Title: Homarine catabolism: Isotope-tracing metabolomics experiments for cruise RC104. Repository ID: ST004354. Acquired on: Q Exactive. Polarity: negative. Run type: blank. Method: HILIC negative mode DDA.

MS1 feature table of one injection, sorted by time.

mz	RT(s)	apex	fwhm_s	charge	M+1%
90.9322	541	1.9e4	17	-	-
80.7278	541	1.8e4	11	-	-
81.1038	541	1.7e4	13	-	-
234.8919	541	1.7e4	27	-	-
176.9011	541	1.5e4	38	-	-
169.0973	541	1.2e4	10	-	-
171.8468	541	1.2e4	14	-	-
292.6901	543	4.8e4	46	-	-
157.1223	543	3.8e4	88	-	-
240.8148	543	2.6e4	35	-	-
206.1622	543	2.4e4	15	-	-
119.0237	543	1.7e4	36	-	-
211.0664	543	1.2e4	5	-	-
139.0501	543	1.1e4	11	-	-
118.0397	544	5.2e4	12	-	-
134.9593	544	3.6e4	35	-	-
175.0615	544	3.5e4	34	-	-
149.0457	544	2.9e4	21	-	-
114.0183	544	2.6e4	66	-	-
236.8897	544	2.3e4	21	-	-
178.8988	544	1.7e4	9	-	-
173.0459	544	1.7e4	6	-	-
228.0692	544	1.5e4	10	-	-
136.0504	545	7.6e4	12	-	-
123.0551	545	7.5e4	23	-	-
130.0398	545	7.1e4	12	-	-
163.0615	545	6.4e4	13	-	-
133.0507	545	5.5e4	12	-	-
121.0507	545	5.3e4	13	-	-
171.0666	545	5.1e4	10	-	-
99.0186	545	4.7e4	56	-	-
159.0665	545	4.7e4	23	-	-
61.0361	545	4.4e4	21	-	-
186.0776	545	4.3e4	23	-	-
226.7602	545	3.9e4	60	-	-
162.0661	545	3.9e4	14	-	-
177.0772	545	3.2e4	14	-	-
96.9104	545	3.1e4	36	-	-
94.9124	545	3.1e4	20	-	-
100.0390	545	2.4e4	36	-	-
189.0772	545	2.3e4	14	-	-
116.0241	545	2.2e4	12	-	-
135.0551	545	1.8e4	29	-	-
166.0612	545	1.5e4	16	-	-
127.0501	545	1.4e4	9	-	-
211.7864	545	1.3e4	13	-	-
161.0822	547	1.7e4	13	-	-
135.0663	547	1.4e4	8	-	-
141.0002	548	7.6e4	31	-	-
134.0347	548	7.4e4	13	-	-
144.0555	548	2.8e4	13	-	-
137.0344	548	2.8e4	38	-	-
96.0553	548	2.8e4	39	-	-
198.9552	548	1.9e4	23	-	-
107.0367	548	1.7e4	14	-	-
80.9288	548	1.6e4	23	-	-
115.0387	548	1.3e4	49	-	-
300.8034	548	1.2e4	10	-	-
211.9114	549	5.4e4	24	-	-
308.6756	549	5.4e4	52	-	-
63.9912	549	2.6e4	21	-	-
80.8771	549	2.3e4	14	-	-
78.8805	549	1.6e4	19	-	-
123.6930	549	1.5e4	56	-	-
96.9342	549	1.3e4	12	-	-
128.0340	549	1.3e4	13	-	-
78.9543	549	1.1e4	6	-	-
95.0237	550	5.9e4	21	-	-
134.9807	550	5.2e4	29	-	-
133.9839	550	4.0e4	54	-	-
134.0711	550	2.6e4	39	-	-
90.0084	550	2.5e4	54	-	-
172.0618	550	2.5e4	27	-	-
138.0297	550	2.3e4	24	-	-
135.0300	550	2.2e4	9	-	-
142.9619	550	1.8e4	30	-	-
227.2009	550	1.6e4	8	-	-
95.0601	550	1.2e4	14	-	-
300.6844	552	5.1e4	11	-	-
167.8505	552	3.9e4	24	-	-
212.1323	552	3.3e4	15	-	-
121.0281	552	2.7e4	9	-	-
171.1380	552	2.2e4	14	-	-
252.8836	553	4.3e4	54	-	-
163.8954	553	3.4e4	51	-	-
212.2361	553	3.3e4	22	-	-
194.8990	553	2.4e4	42	-	-
248.9728	553	1.8e4	47	-	-
252.8901	553	1.4e4	7	-	-
139.9164	553	1.1e4	15	-	-
211.2789	554	4.6e4	23	-	-
96.9835	554	2.6e4	7	-	-
139.9743	554	1.4e4	30	-	-
160.9532	554	1.3e4	10	-	-
206.9515	554	1.3e4	10	-	-
198.8242	555	1.6e4	21	-	-
80.9108	557	4.2e4	18	-	-
165.0182	557	3.1e4	37	-	-
155.9992	557	2.1e4	70	-	-
103.9976	558	2.8e4	32	-	-
